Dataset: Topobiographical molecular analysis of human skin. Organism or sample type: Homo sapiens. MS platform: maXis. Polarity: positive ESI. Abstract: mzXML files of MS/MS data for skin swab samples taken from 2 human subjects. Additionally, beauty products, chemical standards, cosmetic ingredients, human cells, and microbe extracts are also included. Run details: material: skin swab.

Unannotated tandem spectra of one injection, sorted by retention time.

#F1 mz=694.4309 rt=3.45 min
top (> 60 %)	133.088; 151.039; 305.156; 313.087; 381.184; 437.242; 481.262; 569.322; 675.267; 685.913
high (25–60 %)	105.074; 107.087; 112.050; 137.100; 147.083; 157.062; 169.054; 201.117; 209.093; 255.172; 281.146; 314.108; 319.197; 349.184; 351.180; 351.212; 365.139; 367.163; 378.224; 393.214; 453.218; 584.753; 614.822; 676.275; 688.390; 690.401

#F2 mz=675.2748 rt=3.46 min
top (> 60 %)	151.038; 313.090
high (25–60 %)	181.052
mid (5–25 %)	95.046; 105.068; 125.062; 128.061; 133.087; 137.060; 138.065; 146.071; 146.100; 150.856; 152.047; 163.074; 166.075; 169.050; 171.041; 177.113; 199.066; 259.103; 279.102; 295.085; 309.190; 310.173; 314.098; 327.162; 327.205; 333.714; 335.180; 365.132; 365.189; 369.164; 415.249; 459.286; 666.378

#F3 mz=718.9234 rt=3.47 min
top (> 60 %)	716.437
high (25–60 %)	708.436; 710.395; 716.938
mid (5–25 %)	133.086; 144.077; 155.065; 159.082; 177.113; 210.123; 251.126; 261.131; 300.154; 301.188; 305.156; 317.181; 371.166; 393.213; 403.135; 415.200; 437.234; 481.262; 503.293; 525.284; 569.310; 576.260; 699.411; 707.919; 710.910; 711.395; 716.848; 717.233

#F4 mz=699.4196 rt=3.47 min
top (> 60 %)	696.894; 697.246
high (25–60 %)	131.081; 133.087; 688.399; 697.396; 697.900
mid (5–25 %)	111.044; 119.070; 155.085; 157.099; 177.056; 181.054; 205.121; 215.130; 243.141; 280.172; 287.144; 329.113; 329.200; 349.194; 351.222; 367.144; 375.209; 383.211; 437.244; 482.264; 513.293; 594.330; 604.533; 657.378; 659.005; 661.922; 673.600; 677.408; 696.306

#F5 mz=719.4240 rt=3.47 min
top (> 60 %)	133.086; 716.435; 716.936
high (25–60 %)	113.060; 177.114; 343.108; 525.280; 707.926; 708.438; 710.394; 710.880; 717.433
mid (5–25 %)	107.052; 166.086; 188.107; 195.127; 199.059; 215.098; 217.107; 219.137; 252.120; 312.190; 323.128; 325.093; 357.066; 391.237; 406.171; 468.544; 481.257; 507.281; 526.297; 697.361; 699.901; 708.396; 708.933; 711.910

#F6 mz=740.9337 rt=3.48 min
top (> 60 %)	738.450; 740.927
high (25–60 %)	133.084; 738.949
mid (5–25 %)	111.044; 117.092; 125.099; 166.093; 167.092; 168.098; 177.110; 217.110; 221.141; 227.141; 269.152; 289.176; 304.170; 331.170; 410.268; 437.233; 465.700; 473.239; 481.125; 481.264; 508.754; 545.837; 622.532; 721.426; 723.381; 729.928; 730.444; 730.932; 732.419; 732.928; 737.924; 739.222

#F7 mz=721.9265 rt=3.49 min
top (> 60 %)	718.909; 719.416; 721.918
high (25–60 %)	182.048; 719.911
mid (5–25 %)	97.064; 121.066; 123.084; 133.087; 137.058; 149.057; 163.076; 173.068; 178.121; 196.133; 221.143; 357.216; 368.208; 373.995; 374.210; 381.112; 392.225; 393.202; 427.730; 437.239; 463.251; 493.126; 580.832; 602.343; 710.398; 710.900; 717.892; 718.378; 718.712; 719.080; 720.400

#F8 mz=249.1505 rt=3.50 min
top (> 60 %)	127.071; 133.100; 151.151; 157.060; 159.114; 171.070; 178.060; 191.071; 193.088; 193.121; 193.182; 205.156; 216.082; 226.095; 226.916; 231.135; 232.073; 233.132; 247.085; 247.219

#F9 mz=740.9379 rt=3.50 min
top (> 60 %)	738.447
high (25–60 %)	133.087; 738.943
mid (5–25 %)	89.059; 111.046; 120.079; 135.100; 175.103; 177.110; 188.101; 219.132; 221.121; 237.124; 239.119; 239.146; 339.268; 349.181; 365.014; 393.217; 421.230; 437.236; 438.236; 456.271; 481.261; 512.199; 526.287; 569.324; 570.314; 579.357; 584.345; 593.315; 635.356; 688.209; 729.937; 730.437; 739.219

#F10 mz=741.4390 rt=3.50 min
top (> 60 %)	741.428
high (25–60 %)	525.297; 732.402; 738.453; 738.953; 739.457
mid (5–25 %)	99.044; 111.046; 133.085; 137.060; 163.043; 169.084; 177.114; 305.159; 341.160; 382.719; 397.146; 401.266; 416.250; 417.236; 435.226; 437.241; 443.264; 481.261; 489.271; 613.808; 685.916; 695.235; 718.404; 729.938; 730.423; 730.454; 732.921; 733.434; 739.228; 739.317

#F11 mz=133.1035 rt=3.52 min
top (> 60 %)	133.101
mid (5–25 %)	105.069; 113.962; 115.056; 118.078
low (≤ 5 %)	91.054; 92.058; 103.054; 104.063; 117.070; 128.061; 129.075; 131.088

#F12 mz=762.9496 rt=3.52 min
top (> 60 %)	760.461
high (25–60 %)	181.047; 343.102; 760.959
mid (5–25 %)	109.063; 133.089; 143.070; 167.068; 175.103; 177.111; 183.096; 205.087; 209.113; 239.143; 242.156; 249.119; 291.120; 307.219; 330.111; 371.167; 385.162; 393.206; 419.158; 427.110; 437.232; 477.174; 500.656; 525.278; 571.735; 603.029; 608.323; 692.540; 700.379; 751.957; 752.960; 754.922
